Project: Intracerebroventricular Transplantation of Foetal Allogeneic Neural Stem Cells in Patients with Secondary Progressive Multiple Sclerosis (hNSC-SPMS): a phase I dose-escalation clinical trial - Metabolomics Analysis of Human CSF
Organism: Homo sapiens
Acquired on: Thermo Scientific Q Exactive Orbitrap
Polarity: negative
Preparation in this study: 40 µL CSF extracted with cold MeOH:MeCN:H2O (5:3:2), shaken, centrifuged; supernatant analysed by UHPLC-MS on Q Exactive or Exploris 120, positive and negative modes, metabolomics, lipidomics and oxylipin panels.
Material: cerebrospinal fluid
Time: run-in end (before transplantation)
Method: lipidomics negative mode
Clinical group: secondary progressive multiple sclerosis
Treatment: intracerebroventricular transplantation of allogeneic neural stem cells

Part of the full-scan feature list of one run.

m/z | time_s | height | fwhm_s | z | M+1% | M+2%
157.097 | 90 | 5.8e4 | 53 | - | - | -
241.181 | 90 | 4.2e4 | 23 | - | - | -
202.098 | 90 | 3.4e4 | 31 | - | - | -
260.141 | 90 | 3.2e4 | 3 | - | - | -
233.129 | 90 | 2.6e4 | 4 | - | - | -
265.155 | 90 | 2.5e4 | 3 | - | - | -
156.066 | 90 | 1.9e4 | 18 | - | - | -
142.086 | 90 | 1.7e4 | 4 | - | - | -
497.168 | 90 | 1.6e4 | 10 | - | - | -
182.118 | 90 | 1.5e4 | 29 | - | - | -
139.075 | 90 | 1.4e4 | 4 | - | - | -
126.055 | 90 | 1.4e4 | 4 | - | - | -
236.992 | 90 | 8.1e4 | 87 | - | - | -
163.087 | 90 | 7.8e4 | 51 | - | - | -
224.140 | 90 | 4.7e4 | 26 | - | - | -
157.035 | 90 | 4.0e4 | 74 | - | - | -
239.140 | 90 | 3.9e4 | 7 | - | - | -
284.162 | 90 | 3.6e4 | 15 | - | - | -
188.129 | 90 | 3.6e4 | 44 | - | - | -
220.109 | 90 | 3.4e4 | 13 | - | - | -
161.071 | 90 | 3.3e4 | 29 | - | - | -
143.070 | 90 | 2.7e4 | 56 | - | - | -
269.013 | 90 | 2.5e4 | 25 | - | - | -
267.172 | 90 | 2.3e4 | 42 | - | - | -
280.166 | 90 | 2.2e4 | 3 | - | - | -
214.144 | 90 | 2.2e4 | 4 | - | - | -
206.129 | 90 | 2.1e4 | 9 | - | - | -
180.113 | 90 | 1.9e4 | 5 | - | - | -
150.055 | 90 | 1.9e4 | 24 | - | - | -
189.077 | 90 | 1.9e4 | 6 | - | - | -
135.044 | 90 | 1.9e4 | 16 | - | - | -
198.124 | 90 | 1.7e4 | 6 | - | - | -
178.087 | 90 | 1.3e4 | 22 | - | - | -
202.987 | 91 | 6.7e4 | 55 | - | - | -
166.993 | 91 | 2.5e4 | 12 | - | - | -
228.124 | 91 | 2.5e4 | 10 | - | - | -
211.133 | 91 | 2.5e4 | 16 | - | - | -
209.093 | 91 | 2.3e4 | 4 | - | - | -
189.007 | 91 | 2.2e4 | 19 | - | - | -
169.061 | 91 | 2.1e4 | 6 | - | - | -
144.102 | 91 | 2.0e4 | 47 | - | - | -
250.119 | 91 | 1.8e4 | 31 | - | - | -
183.077 | 91 | 1.7e4 | 25 | - | - | -
154.050 | 91 | 1.5e4 | 42 | - | - | -
171.077 | 91 | 1.4e4 | 16 | - | - | -
175.133 | 91 | 9.7e3 | 3 | - | - | -
270.146 | 91 | 2.6e4 | 42 | - | - | -
270.216 | 91 | 1.9e4 | 41 | - | - | -
197.154 | 91 | 1.7e4 | 6 | - | - | -
169.016 | 91 | 1.1e4 | 2 | - | - | -
129.091 | 91 | 1.0e4 | 5 | - | - | -
203.029 | 91 | 5.8e4 | 41 | - | - | -
477.249 | 91 | 5.5e4 | 17 | - | - | -
344.039 | 91 | 2.4e4 | 29 | - | - | -
267.136 | 91 | 2.4e4 | 3 | - | - | -
365.032 | 91 | 2.2e4 | 19 | - | - | -
196.097 | 92 | 2.0e4 | 15 | - | - | -
261.136 | 92 | 1.8e4 | 9 | - | - | -
179.101 | 92 | 1.5e4 | 5 | - | - | -
146.081 | 92 | 1.1e4 | 5 | - | - | -
220.995 | 92 | 3.2e4 | 34 | - | - | -
257.151 | 92 | 1.7e4 | 34 | - | - | -
214.189 | 92 | 1.1e4 | 2 | - | - | -
429.301 | 93 | 2.6e4 | 4 | - | - | -
238.156 | 93 | 1.9e4 | 16 | - | - | -
219.125 | 93 | 1.4e4 | 7 | - | - | -
285.027 | 93 | 1.4e4 | 6 | - | - | -
162.019 | 93 | 1.0e4 | 5 | - | - | -
143.990 | 93 | 9.3e3 | 2 | - | - | -
267.144 | 93 | 1.8e4 | 3 | - | - | -
284.030 | 93 | 1.4e4 | 13 | - | - | -
184.010 | 93 | 1.2e4 | 2 | - | - | -
172.141 | 93 | 9.9e3 | 6 | - | - | -
236.977 | 93 | 1.2e4 | 18 | - | - | -
201.904 | 93 | 9.0e3 | 6 | - | - | -
241.003 | 93 | 8.4e3 | 3 | - | - | -
478.253 | 94 | 1.6e4 | 11 | - | - | -
238.892 | 94 | 1.2e4 | 12 | - | - | -
238.969 | 94 | 1.2e4 | 15 | - | - | -
305.198 | 94 | 9.2e3 | 5 | - | - | -
361.045 | 94 | 1.8e4 | 9 | - | - | -
194.981 | 94 | 1.5e4 | 11 | - | - | -
299.150 | 94 | 1.1e4 | 6 | - | - | -
138.074 | 94 | 1.0e4 | 3 | - | - | -
351.034 | 94 | 9.9e3 | 3 | - | - | -
226.007 | 95 | 5.1e4 | 7 | - | - | -
246.125 | 95 | 2.0e4 | 25 | - | - | -
376.025 | 95 | 1.1e4 | 7 | - | - | -
179.056 | 95 | 1.1e4 | 3 | - | - | -
210.133 | 95 | 7.6e3 | 6 | - | - | -
214.098 | 95 | 1.1e4 | 8 | - | - | -
231.143 | 95 | 1.1e4 | 6 | - | - | -
282.146 | 95 | 1.0e4 | 7 | - | - | -
239.165 | 95 | 1.2e4 | 5 | - | - | -
524.136 | 95 | 1.2e4 | 7 | - | - | -
160.934 | 95 | 1.1e4 | 7 | - | - | -
228.966 | 95 | 1.1e4 | 6 | - | - | -
235.109 | 95 | 1.0e4 | 6 | - | - | -
142.086 | 95 | 1.0e4 | 11 | - | - | -
251.151 | 95 | 9.7e3 | 6 | - | - | -
277.167 | 95 | 9.1e3 | 5 | - | - | -
287.152 | 96 | 1.3e4 | 23 | - | - | -
198.076 | 96 | 8.7e3 | 5 | - | - | -
223.082 | 96 | 2.1e4 | 20 | - | - | -
284.991 | 96 | 1.2e4 | 11 | - | - | -
320.198 | 96 | 1.0e4 | 8 | - | - | -
141.074 | 96 | 8.5e3 | 8 | - | - | -
134.046 | 97 | 1.0e4 | 5 | - | - | -
229.156 | 97 | 9.5e3 | 8 | - | - | -
427.050 | 97 | 9.4e3 | 3 | - | - | -
224.148 | 97 | 9.1e3 | 4 | - | - | -
204.903 | 97 | 1.0e4 | 9 | - | - | -
185.082 | 97 | 8.5e3 | 3 | - | - | -
197.117 | 98 | 1.1e4 | 6 | - | - | -
250.145 | 98 | 9.6e3 | 5 | - | - | -
187.133 | 98 | 8.9e3 | 5 | - | - | -
155.070 | 98 | 8.0e3 | 5 | - | - | -
231.125 | 98 | 1.4e4 | 22 | - | - | -
281.151 | 98 | 1.3e4 | 26 | - | - | -
212.140 | 98 | 9.9e3 | 2 | - | - | -
449.174 | 98 | 9.9e3 | 5 | - | - | -
290.152 | 98 | 8.7e3 | 3 | - | - | -
142.050 | 98 | 8.2e3 | 3 | - | - | -
157.051 | 98 | 8.0e3 | 4 | - | - | -
287.994 | 98 | 8.0e3 | 3 | - | - | -
307.192 | 98 | 4.6e4 | 4 | 1 | 24 | -
219.007 | 98 | 1.7e4 | 37 | - | - | -
238.990 | 98 | 1.6e4 | 27 | - | - | -
303.075 | 98 | 1.2e4 | 7 | - | - | -
217.075 | 98 | 9.2e3 | 3 | - | - | -
217.098 | 98 | 9.0e3 | 5 | - | - | -
223.120 | 99 | 2.1e4 | 9 | - | - | -
182.093 | 99 | 1.8e4 | 41 | - | - | -
259.120 | 99 | 1.4e4 | 10 | - | - | -
345.069 | 99 | 1.3e4 | 5 | - | - | -
247.145 | 99 | 1.1e4 | 7 | - | - | -
184.134 | 99 | 7.2e3 | 3 | - | - | -
523.081 | 100 | 1.4e4 | 20 | - | - | -
221.049 | 100 | 1.1e4 | 4 | - | - | -
298.177 | 100 | 1.0e4 | 9 | - | - | -
129.054 | 100 | 8.0e3 | 5 | - | - | -
309.175 | 100 | 5.4e4 | 5 | - | - | -
746.138 | 100 | 1.5e4 | 11 | - | - | -
192.102 | 100 | 1.4e4 | 28 | - | - | -
509.119 | 100 | 1.2e4 | 7 | - | - | -
168.077 | 100 | 1.2e4 | 12 | - | - | -
247.120 | 100 | 9.7e3 | 7 | - | - | -
252.161 | 100 | 7.8e3 | 6 | - | - | -
395.069 | 101 | 9.3e4 | 4 | 1 | 39 | 24
332.052 | 101 | 7.2e4 | 4 | - | - | -
313.657 | 101 | 2.0e4 | 7 | - | - | -
351.052 | 101 | 1.9e4 | 3 | - | - | -
301.048 | 101 | 1.9e4 | 5 | - | - | -
241.002 | 101 | 1.8e4 | 4 | - | - | -
297.582 | 101 | 1.6e4 | 8 | - | - | -
168.002 | 101 | 1.4e4 | 28 | - | - | -
221.154 | 101 | 1.3e4 | 5 | - | - | -
195.077 | 101 | 1.2e4 | 26 | - | - | -
158.858 | 101 | 1.2e4 | 4 | - | - | -
160.097 | 101 | 1.1e4 | 5 | - | - | -
224.032 | 101 | 7.7e4 | 17 | - | - | -
317.072 | 101 | 7.0e4 | 5 | - | - | -
135.047 | 101 | 6.1e4 | 5 | 1 | 16 | -
159.945 | 101 | 5.7e4 | 5 | - | - | -
301.041 | 101 | 5.2e4 | 6 | - | - | -
333.049 | 101 | 4.0e4 | 4 | - | - | -
173.024 | 101 | 3.9e4 | 5 | - | - | -
349.056 | 101 | 2.9e4 | 4 | - | - | -
367.213 | 101 | 1.7e4 | 5 | - | - | -
232.155 | 101 | 1.3e4 | 5 | - | - | -
226.156 | 101 | 1.1e4 | 6 | - | - | -
237.161 | 101 | 1.0e4 | 11 | - | - | -
143.990 | 101 | 1.0e4 | 4 | - | - | -
178.503 | 101 | 9.7e3 | 2 | - | - | -
243.135 | 101 | 9.3e3 | 15 | - | - | -
206.118 | 101 | 9.3e3 | 5 | - | - | -
316.057 | 101 | 7.6e4 | 7 | - | - | -
176.980 | 101 | 1.2e4 | 14 | - | - | -
208.097 | 101 | 1.1e4 | 11 | - | - | -
264.182 | 101 | 1.0e4 | 3 | - | - | -
301.167 | 101 | 9.7e3 | 11 | - | - | -
214.098 | 102 | 1.3e4 | 6 | - | - | -
226.108 | 102 | 1.2e4 | 19 | - | - | -
282.183 | 102 | 1.1e4 | 12 | - | - | -
218.093 | 102 | 1.1e4 | 10 | - | - | -
140.082 | 102 | 1.1e4 | 14 | - | - | -
267.144 | 102 | 1.0e4 | 3 | - | - | -
168.113 | 102 | 9.5e3 | 5 | - | - | -
183.138 | 102 | 9.3e3 | 3 | - | - | -
197.118 | 102 | 9.0e3 | 5 | - | - | -
270.154 | 102 | 8.5e3 | 5 | - | - | -
279.164 | 102 | 5.7e4 | 5 | - | - | -
237.044 | 102 | 2.0e4 | 7 | - | - | -
188.010 | 102 | 1.5e4 | 27 | - | - | -
239.201 | 102 | 1.2e4 | 8 | - | - | -
211.170 | 102 | 8.4e3 | 4 | - | - | -
525.250 | 103 | 6.5e4 | 12 | 1 | 33 | -
214.189 | 103 | 1.3e4 | 21 | - | - | -
245.129 | 103 | 9.7e3 | 4 | - | - | -
216.114 | 103 | 1.5e4 | 26 | - | - | -
671.100 | 103 | 1.2e4 | 9 | - | - | -
270.252 | 103 | 1.1e4 | 10 | - | - | -
353.200 | 103 | 3.8e4 | 4 | 1 | 34 | -
449.174 | 103 | 1.9e4 | 4 | - | - | -
169.086 | 103 | 1.2e4 | 19 | - | - | -
219.125 | 103 | 1.1e4 | 3 | - | - | -
433.012 | 103 | 1.1e4 | 2 | - | - | -
229.156 | 103 | 8.9e3 | 3 | - | - | -
459.203 | 104 | 9.1e4 | 5 | 1 | 31 | -
313.176 | 104 | 1.5e4 | 17 | - | - | -
278.188 | 104 | 1.4e4 | 3 | - | - | -
478.253 | 104 | 1.4e4 | 15 | - | - | -
583.256 | 104 | 1.6e4 | 3 | - | - | -
329.073 | 104 | 1.5e4 | 7 | - | - | -
179.070 | 104 | 1.1e4 | 26 | - | - | -
247.170 | 104 | 1.0e4 | 4 | - | - | -
395.244 | 105 | 1.1e5 | 5 | 1 | 24 | -
212.104 | 105 | 2.3e4 | 43 | - | - | -
241.119 | 105 | 1.5e4 | 27 | - | - | -
397.227 | 105 | 1.4e4 | 6 | - | - | -
240.135 | 105 | 1.3e4 | 12 | - | - | -
134.046 | 105 | 1.2e4 | 14 | - | - | -
315.192 | 105 | 9.7e3 | 7 | - | - | -
231.135 | 105 | 1.9e4 | 16 | - | - | -
401.302 | 105 | 1.9e4 | 6 | - | - | -
212.140 | 105 | 1.2e4 | 8 | - | - | -
210.030 | 105 | 1.1e4 | 6 | - | - | -
361.012 | 105 | 9.9e3 | 3 | - | - | -
306.182 | 106 | 1.2e4 | 20 | - | - | -
320.198 | 106 | 1.2e4 | 6 | - | - | -
168.077 | 106 | 1.0e4 | 13 | - | - | -
186.157 | 106 | 9.5e3 | 7 | - | - | -
235.109 | 106 | 9.1e3 | 6 | - | - | -
239.446 | 106 | 5.3e4 | 5 | - | - | -
286.064 | 106 | 5.1e4 | 6 | - | - | -
168.019 | 106 | 3.9e4 | 6 | - | - | -
238.671 | 106 | 3.4e4 | 5 | - | - | -
299.621 | 106 | 2.1e4 | 4 | - | - | -
169.016 | 106 | 1.8e4 | 10 | - | - | -
152.967 | 106 | 1.6e4 | 13 | - | - | -
195.014 | 106 | 1.5e4 | 3 | - | - | -
367.056 | 106 | 1.3e4 | 6 | - | - | -
277.167 | 106 | 1.2e4 | 11 | - | - | -
315.022 | 106 | 1.2e4 | 7 | - | - | -
321.063 | 106 | 1.2e4 | 4 | - | - | -
144.056 | 106 | 1.2e4 | 6 | - | - | -
239.159 | 106 | 1.1e4 | 2 | - | - | -
296.510 | 106 | 9.8e3 | 3 | - | - | -
381.071 | 106 | 1.1e5 | 5 | 1 | 33 | 28
149.071 | 106 | 6.3e4 | 58 | - | - | -
209.067 | 106 | 5.8e4 | 8 | - | - | -
177.078 | 106 | 3.4e4 | 7 | - | - | -
243.125 | 106 | 1.3e4 | 12 | - | - | -
217.098 | 106 | 1.3e4 | 9 | - | - | -
237.993 | 106 | 1.2e4 | 12 | - | - | -
226.120 | 106 | 1.2e4 | 24 | - | - | -
179.118 | 106 | 1.1e4 | 14 | - | - | -
198.077 | 106 | 1.1e4 | 5 | - | - | -
229.144 | 106 | 1.1e4 | 7 | - | - | -
211.027 | 106 | 1.0e4 | 2 | - | - | -
272.141 | 106 | 9.3e3 | 5 | - | - | -
287.062 | 107 | 4.0e4 | 6 | - | - | -
238.892 | 107 | 1.3e4 | 12 | - | - | -
281.107 | 107 | 1.2e4 | 4 | - | - | -
184.009 | 107 | 1.2e4 | 9 | - | - | -
239.164 | 107 | 9.4e3 | 6 | - | - | -
298.177 | 107 | 9.8e3 | 3 | - | - | -
215.129 | 107 | 7.6e3 | 3 | - | - | -
194.981 | 108 | 1.3e4 | 16 | - | - | -
719.344 | 108 | 1.2e4 | 4 | - | - | -
466.112 | 108 | 1.1e4 | 4 | - | - | -
284.030 | 108 | 1.0e4 | 11 | - | - | -
191.118 | 108 | 1.0e4 | 9 | - | - | -
160.097 | 108 | 1.2e4 | 9 | - | - | -
126.055 | 108 | 1.1e4 | 18 | - | - | -
324.193 | 108 | 9.2e3 | 4 | - | - | -
262.203 | 108 | 8.1e3 | 4 | - | - | -
234.096 | 109 | 1.4e4 | 5 | - | - | -
323.190 | 109 | 1.8e4 | 4 | - | - | -
247.145 | 109 | 9.9e3 | 6 | - | - | -
140.082 | 109 | 9.4e3 | 7 | - | - | -
231.090 | 109 | 9.2e3 | 2 | - | - | -
139.050 | 109 | 9.1e3 | 3 | - | - | -
304.965 | 110 | 1.7e4 | 4 | - | - | -
253.075 | 110 | 1.6e4 | 26 | - | - | -
571.112 | 110 | 9.3e3 | 8 | - | - | -
293.180 | 110 | 8.4e4 | 4 | - | - | -
378.004 | 110 | 2.4e4 | 3 | - | - | -
375.181 | 110 | 1.4e4 | 6 | - | - | -
208.097 | 110 | 1.2e4 | 11 | - | - | -
445.200 | 110 | 1.1e4 | 3 | - | - | -
451.041 | 110 | 1.4e4 | 2 | - | - | -
263.140 | 110 | 1.1e4 | 25 | - | - | -
282.183 | 110 | 1.1e4 | 5 | - | - | -
218.093 | 110 | 9.1e3 | 7 | - | - | -
184.134 | 110 | 9.0e3 | 9 | - | - | -
225.149 | 110 | 8.7e3 | 3 | - | - | -
206.118 | 110 | 8.5e3 | 2 | - | - | -
344.999 | 111 | 1.6e4 | 27 | - | - | -
268.167 | 111 | 1.2e4 | 4 | - | - | -
270.252 | 111 | 9.5e3 | 10 | - | - | -
239.201 | 111 | 9.0e3 | 4 | - | - | -
226.987 | 111 | 8.4e3 | 2 | - | - | -
223.376 | 111 | 3.8e4 | 3 | - | - | -
429.301 | 111 | 3.6e4 | 5 | 1 | 40 | -
318.054 | 111 | 7.7e3 | 4 | - | - | -
297.582 | 112 | 2.0e4 | 3 | - | - | -
281.016 | 112 | 1.2e4 | 4 | - | - | -
202.144 | 112 | 1.1e4 | 6 | - | - | -
167.118 | 112 | 1.1e4 | 23 | - | - | -
146.081 | 112 | 1.0e4 | 4 | - | - | -
407.188 | 112 | 1.0e4 | 4 | - | - | -
252.160 | 112 | 9.2e3 | 7 | - | - | -
308.197 | 113 | 1.0e4 | 2 | - | - | -
142.019 | 113 | 9.5e3 | 8 | - | - | -
243.953 | 113 | 8.7e3 | 4 | - | - | -
138.066 | 113 | 7.1e3 | 4 | - | - | -
305.216 | 113 | 1.8e4 | 7 | - | - | -
129.054 | 113 | 1.1e4 | 4 | - | - | -
237.161 | 113 | 8.6e3 | 6 | - | - | -
248.080 | 113 | 8.3e3 | 2 | - | - | -
351.052 | 113 | 2.0e4 | 6 | - | - | -
183.102 | 113 | 1.1e4 | 8 | - | - | -
217.075 | 113 | 1.0e4 | 7 | - | - | -
581.104 | 113 | 9.6e3 | 4 | - | - | -
206.996 | 113 | 9.1e3 | 2 | - | - | -
277.156 | 114 | 1.7e4 | 13 | - | - | -
499.072 | 114 | 1.6e4 | 4 | - | - | -
489.249 | 114 | 1.6e4 | 8 | - | - | -
243.135 | 114 | 1.1e4 | 5 | - | - | -
231.143 | 114 | 1.1e4 | 12 | - | - | -
354.204 | 114 | 8.3e3 | 4 | - | - | -
157.790 | 114 | 7.4e3 | 3 | - | - | -
393.105 | 114 | 7.3e3 | 2 | - | - | -
277.184 | 114 | 6.8e4 | 16 | - | - | -
349.055 | 114 | 3.2e4 | 14 | - | - | -
374.992 | 114 | 9.9e3 | 2 | - | - | -
218.999 | 114 | 7.9e3 | 4 | - | - | -
333.228 | 115 | 1.2e4 | 2 | - | - | -
146.024 | 115 | 1.2e4 | 8 | - | - | -
426.054 | 115 | 1.1e4 | 3 | - | - | -
243.036 | 115 | 1.1e4 | 5 | - | - | -
285.027 | 115 | 1.0e4 | 4 | - | - | -
295.167 | 115 | 9.3e3 | 6 | - | - | -
182.101 | 115 | 8.0e3 | 2 | - | - | -
374.100 | 115 | 1.7e4 | 7 | - | - | -
303.020 | 115 | 1.2e4 | 3 | - | - | -
136.050 | 115 | 9.4e3 | 7 | - | - | -
276.171 | 115 | 8.0e3 | 3 | - | - | -
193.109 | 115 | 1.4e4 | 14 | - | - | -
231.090 | 115 | 1.0e4 | 6 | - | - | -
178.087 | 115 | 1.0e4 | 4 | - | - | -
337.206 | 116 | 2.5e4 | 2 | - | - | -
169.086 | 116 | 1.1e4 | 7 | - | - | -
224.148 | 116 | 9.0e3 | 2 | - | - | -
191.107 | 116 | 7.8e3 | 4 | - | - | -
134.060 | 116 | 1.3e4 | 30 | - | - | -
283.228 | 116 | 1.2e4 | 13 | - | - | -
264.182 | 116 | 8.7e3 | 7 | - | - | -
200.082 | 116 | 8.1e3 | 3 | - | - | -
159.978 | 116 | 6.7e3 | 2 | - | - | -
252.135 | 117 | 1.1e4 | 3 | - | - | -
212.140 | 117 | 8.8e3 | 2 | - | - | -
197.154 | 117 | 8.1e3 | 5 | - | - | -
307.192 | 117 | 8.6e4 | 3 | 1 | 16 | -
239.023 | 117 | 3.0e4 | 12 | - | - | -
200.129 | 117 | 1.5e4 | 27 | - | - | -
295.228 | 117 | 1.2e4 | 6 | - | - | -
391.020 | 117 | 2.8e4 | 3 | - | - | -
309.175 | 118 | 7.8e4 | 5 | - | - | -
310.178 | 118 | 2.8e4 | 5 | - | - | -
238.145 | 118 | 1.5e4 | 27 | - | - | -
405.286 | 118 | 1.1e4 | 5 | - | - | -
164.818 | 118 | 9.5e4 | 3 | - | - | -
278.188 | 118 | 1.6e4 | 12 | - | - | -
498.093 | 118 | 1.5e4 | 28 | - | - | -
469.088 | 119 | 9.6e4 | 3 | 1 | 37 | -
247.044 | 119 | 8.2e4 | 4 | - | - | -
152.967 | 119 | 7.7e4 | 3 | - | - | -
164.821 | 119 | 7.4e4 | 6 | - | - | -
247.031 | 119 | 6.3e4 | 3 | - | - | -
225.062 | 119 | 5.6e4 | 3 | - | - | -
147.029 | 119 | 2.9e4 | 5 | - | - | -
299.008 | 119 | 2.6e4 | 2 | - | - | -
179.019 | 119 | 2.4e4 | 4 | - | - | -
254.151 | 119 | 1.2e4 | 3 | - | - | -
152.009 | 119 | 5.4e4 | 4 | - | - | -
211.063 | 119 | 5.3e4 | 7 | - | - | -
209.030 | 119 | 4.2e4 | 5 | - | - | -
169.034 | 119 | 3.7e4 | 4 | - | - | -
281.015 | 119 | 3.2e4 | 5 | - | - | -
345.068 | 119 | 3.0e4 | 5 | - | - | -
221.154 | 119 | 2.2e4 | 18 | - | - | -
168.019 | 119 | 2.1e4 | 9 | - | - | -
195.014 | 119 | 2.0e4 | 3 | - | - | -
169.016 | 119 | 1.6e4 | 3 | - | - | -
524.136 | 119 | 1.3e4 | 19 | - | - | -
237.044 | 119 | 1.3e4 | 7 | - | - | -
187.133 | 119 | 1.2e4 | 5 | - | - | -
279.164 | 119 | 9.1e4 | 4 | - | - | -
